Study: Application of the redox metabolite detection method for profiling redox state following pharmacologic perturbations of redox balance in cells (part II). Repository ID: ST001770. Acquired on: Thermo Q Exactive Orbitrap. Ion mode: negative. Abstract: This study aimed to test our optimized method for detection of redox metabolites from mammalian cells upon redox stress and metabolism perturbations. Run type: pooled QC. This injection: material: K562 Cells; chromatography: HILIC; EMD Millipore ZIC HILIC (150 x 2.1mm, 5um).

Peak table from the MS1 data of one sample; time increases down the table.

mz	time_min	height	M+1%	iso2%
304.901	19.42	4.6e4	-	-
180.958	19.42	4.1e4	-	-
637.775	19.42	2.6e4	-	-
291.895	19.46	8.1e4	-	-
434.844	19.46	6.9e4	-	-
350.892	19.46	3.6e4	-	-
312.902	19.46	3.4e4	-	-
564.792	19.46	3.1e4	-	-
288.887	19.46	3.1e4	-	-
403.875	19.46	2.9e4	-	-
370.889	19.46	2.9e4	-	-
286.923	19.46	2.7e4	-	-
330.890	19.46	2.7e4	-	-
224.916	19.50	9.7e4	-	-
394.852	19.50	7.0e4	-	-
355.873	19.50	5.0e4	-	-
300.917	19.50	4.4e4	-	-
406.882	19.50	3.3e4	-	-
280.943	19.50	3.2e4	-	-
264.908	19.52	6.5e4	-	-
234.945	19.52	4.9e4	-	-
408.856	19.52	4.5e4	-	-
352.895	19.52	3.7e4	-	-
366.902	19.52	3.2e4	-	-
234.957	19.53	3.8e4	-	-
300.929	19.53	3.7e4	-	-
628.773	19.53	3.3e4	-	-
194.953	19.57	7.0e4	-	-
456.835	19.57	6.9e4	-	-
454.840	19.57	4.9e4	-	-
522.806	19.57	4.6e4	-	-
176.942	19.57	3.0e4	-	-
250.948	19.57	3.0e4	-	-
350.871	19.59	1.6e5	-	-
416.842	19.59	1.1e5	-	-
388.868	19.59	7.3e4	-	-
494.833	19.61	5.0e4	-	-
99.009	19.61	4.6e4	-	-
410.825	19.61	4.4e4	-	-
194.965	19.61	3.8e4	-	-
